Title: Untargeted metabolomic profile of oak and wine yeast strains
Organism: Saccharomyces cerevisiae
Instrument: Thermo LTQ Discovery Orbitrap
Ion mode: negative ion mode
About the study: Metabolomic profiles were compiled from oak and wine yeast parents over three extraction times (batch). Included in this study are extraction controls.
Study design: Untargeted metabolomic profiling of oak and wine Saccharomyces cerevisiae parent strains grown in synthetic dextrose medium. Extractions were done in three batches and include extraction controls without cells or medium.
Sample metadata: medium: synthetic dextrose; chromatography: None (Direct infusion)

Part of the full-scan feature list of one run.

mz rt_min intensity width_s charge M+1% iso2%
328.059 0.07 1.6e5 2 - - -
168.028 0.07 1.6e5 2 - - -
173.105 0.07 3.9e4 2 - - -
96.961 0.08 6.7e6 1 - - -
367.106 0.08 7.3e5 2 - - -
366.110 0.08 1.5e5 2 - - -
360.971 0.08 1.5e5 4 - - -
299.006 0.08 1.3e5 10 - - -
190.964 0.08 6.8e4 8 - - -
479.070 0.08 6.2e4 5 - - -
208.974 0.08 4.9e4 11 - - -
353.201 0.08 4.7e4 8 - - -
344.033 0.08 4.6e4 4 - - -
309.191 0.08 3.7e4 7 - - -
280.995 0.08 3.2e4 4 - - -
216.919 0.09 2.3e5 10 - - -
238.892 0.09 9.4e4 9 - - -
383.115 0.09 9.3e4 11 - - -
238.985 0.09 7.7e4 8 - - -
606.076 0.09 5.0e4 5 - - -
260.874 0.09 4.8e4 2 - - -
217.014 0.09 4.0e4 15 - - -
154.999 0.09 3.3e4 4 - - -
66.085 0.09 2.7e4 6 - - -
254.875 0.09 2.5e4 2 - - -
393.085 0.10 1.5e5 9 - - -
378.073 0.10 1.1e5 3 - - -
285.010 0.10 1.0e5 3 - - -
323.190 0.10 8.3e4 11 - - -
195.879 0.10 5.5e4 4 - - -
380.073 0.10 5.2e4 8 - - -
173.010 0.10 4.2e4 5 - - -
158.926 0.10 3.7e4 4 - - -
241.012 0.10 7.7e4 5 - - -
302.534 0.10 4.9e4 10 - - -
458.939 0.10 4.5e4 4 - - -
699.524 0.10 4.0e4 10 - - -
129.093 0.10 4.0e4 6 - - -
358.842 0.11 4.3e4 6 - - -
456.809 0.11 4.1e4 4 - - -
96.961 0.12 1.5e7 4 - - -
283.265 0.12 3.3e6 9 1 17 1
79.958 0.12 1.9e6 6 - - -
293.180 0.12 6.8e5 9 1 16 -
131.083 0.12 5.3e5 13 - - -
279.164 0.12 5.2e5 7 1 12 -
338.989 0.12 4.0e5 7 - - -
259.023 0.12 3.2e5 10 1 8 -
196.924 0.12 3.2e5 4 - - -
282.252 0.12 2.1e5 7 - - -
218.906 0.12 1.6e5 6 - - -
314.878 0.12 1.2e5 3 - - -
98.965 0.12 9.6e4 6 - - -
266.959 0.12 7.8e4 4 - - -
282.954 0.12 7.1e4 5 - - -
241.218 0.12 6.8e4 3 - - -
356.991 0.12 6.4e4 5 - - -
263.476 0.12 6.1e4 6 - - -
298.157 0.12 5.8e4 7 - - -
156.928 0.12 5.5e4 8 - - -
234.884 0.12 5.4e4 7 - - -
154.063 0.12 4.2e4 5 - - -
425.259 0.12 4.2e4 5 - - -
316.668 0.12 2.5e4 5 - - -
255.233 0.13 4.3e6 7 1 15 1
194.928 0.13 3.8e6 4 - - -
216.910 0.13 2.3e6 6 - - -
227.202 0.13 2.1e6 6 1 12 -
265.148 0.13 1.1e6 9 1 14 4
311.169 0.13 8.9e5 9 1 17 6
325.185 0.13 8.7e5 9 1 16 4
98.956 0.13 6.8e5 6 - - -
171.140 0.13 3.9e5 6 1 11 -
271.228 0.13 3.5e5 7 1 23 -
339.200 0.13 3.3e5 9 1 22 -
352.834 0.13 2.6e5 6 - - -
336.860 0.13 2.0e5 5 - - -
178.964 0.13 1.7e5 10 - - -
91.041 0.13 1.1e5 8 - - -
297.244 0.13 1.1e5 9 - - -
184.986 0.13 8.3e4 8 - - -
269.213 0.13 7.7e4 5 - - -
138.981 0.13 6.4e4 9 - - -
115.041 0.13 6.3e4 13 - - -
117.037 0.13 6.2e4 9 - - -
134.048 0.13 6.1e4 10 - - -
426.025 0.13 5.3e4 8 - - -
354.830 0.13 4.8e4 5 - - -
243.197 0.13 2.9e4 5 - - -
213.013 0.13 2.4e4 3 - - -
96.961 0.14 1.5e7 2 - - -
253.218 0.14 8.8e5 7 1 17 -
78.959 0.14 4.3e5 9 - - -
199.171 0.14 4.1e5 6 1 11 -
102.057 0.14 3.5e5 11 - - -
272.089 0.14 1.1e5 10 - - -
330.851 0.14 9.2e4 5 - - -
191.020 0.14 7.5e4 10 - - -
81.954 0.14 6.3e4 6 - - -
196.932 0.14 6.3e4 4 - - -
183.013 0.14 5.2e4 6 - - -
164.072 0.14 4.1e4 6 - - -
121.030 0.14 4.0e4 7 - - -
225.186 0.14 3.5e4 5 - - -
113.061 0.14 3.3e4 4 - - -
540.056 0.14 2.5e4 5 - - -
281.249 0.15 1.2e6 7 - - -
299.260 0.15 3.5e5 7 1 22 -
71.014 0.15 2.9e5 7 - - -
143.108 0.15 1.6e5 8 - - -
130.088 0.15 1.3e5 6 - - -
87.009 0.15 1.3e5 9 - - -
223.029 0.15 1.1e5 8 - - -
97.960 0.15 1.1e5 6 - - -
116.072 0.15 9.0e4 5 - - -
495.043 0.15 7.4e4 9 - - -
571.290 0.15 6.9e4 11 - - -
171.007 0.15 5.1e4 9 - - -
195.927 0.15 4.8e4 2 - - -
210.089 0.15 4.5e4 4 - - -
313.045 0.15 4.3e4 7 - - -
74.025 0.15 2.9e4 8 - - -
232.884 0.15 1.7e6 6 - - -
89.025 0.15 4.2e5 12 - - -
297.153 0.15 2.8e5 9 - - -
119.035 0.15 1.6e5 12 - - -
143.047 0.15 1.3e5 10 - - -
88.041 0.15 9.5e4 9 - - -
206.937 0.15 8.4e4 7 - - -
309.175 0.15 6.3e4 10 - - -
472.782 0.15 5.8e4 5 - - -
114.057 0.15 5.7e4 6 - - -
307.080 0.15 5.6e4 4 - - -
313.239 0.15 4.5e4 5 - - -
122.025 0.15 3.9e4 4 - - -
379.069 0.16 4.3e5 5 - - -
85.030 0.16 1.4e5 11 - - -
368.808 0.16 1.1e5 5 - - -
132.997 0.16 8.9e4 6 - - -
118.981 0.16 6.4e4 14 - - -
488.756 0.16 5.9e4 5 - - -
95.014 0.16 5.6e4 9 - - -
394.947 0.16 3.3e4 6 - - -
254.079 0.16 3.3e4 7 - - -
111.009 0.17 5.7e5 10 - - -
101.025 0.17 4.2e5 10 - - -
113.025 0.17 4.0e5 12 - - -
404.045 0.17 2.2e5 8 - - -
59.014 0.17 1.6e5 9 - - -
174.938 0.17 1.0e5 8 - - -
234.879 0.17 9.1e4 6 - - -
374.816 0.17 6.4e4 9 - - -
450.903 0.17 6.1e4 6 - - -
129.020 0.17 5.9e4 10 - - -
85.011 0.17 3.3e4 6 - - -
96.970 0.18 1.1e6 5 - - -
194.937 0.18 8.0e5 6 - - -
128.036 0.18 3.2e5 12 - - -
314.980 0.18 1.2e5 10 - - -
108.997 0.18 9.1e4 5 - - -
281.970 0.18 5.5e4 6 - - -
243.030 0.18 4.1e4 5 - - -
277.024 0.19 6.9e5 3 1 6 -
306.077 0.19 4.3e5 10 - - -
277.034 0.19 3.1e5 5 - - -
272.056 0.19 2.3e5 8 - - -
168.991 0.19 2.0e5 11 - - -
289.034 0.19 7.8e4 8 - - -
265.996 0.19 6.9e4 9 - - -
265.012 0.19 6.5e4 5 - - -
207.013 0.19 6.5e4 9 - - -
280.986 0.19 5.5e4 9 - - -
254.959 0.19 4.3e4 10 - - -
224.948 0.19 8.1e4 11 - - -
195.878 0.19 6.3e4 6 - - -
147.050 0.19 6.1e4 5 - - -
229.012 0.19 6.0e4 10 - - -
115.004 0.19 4.9e4 4 - - -
352.224 0.19 3.4e4 5 - - -
145.032 0.19 3.4e4 5 - - -
434.930 0.20 9.1e4 11 - - -
376.945 0.20 8.4e4 9 - - -
319.926 0.20 5.8e4 4 - - -
363.111 0.20 5.8e4 5 - - -
148.992 0.20 4.3e4 6 - - -
392.089 0.20 4.3e4 8 - - -
325.934 0.20 3.6e4 2 - - -
265.021 0.20 2.9e4 5 - - -
132.031 0.21 3.1e5 5 - - -
254.866 0.21 1.4e5 9 - - -
118.943 0.21 1.3e5 12 - - -
270.840 0.21 8.7e4 6 - - -
321.064 0.21 8.4e4 5 - - -
485.781 0.21 4.7e4 9 - - -
367.106 0.22 1.7e6 4 1 15 2
94.981 0.22 1.4e6 4 - - -
366.109 0.22 4.2e5 4 - - -
174.089 0.22 3.8e5 12 - - -
307.085 0.22 1.3e5 4 - - -
354.152 0.22 1.0e5 4 - - -
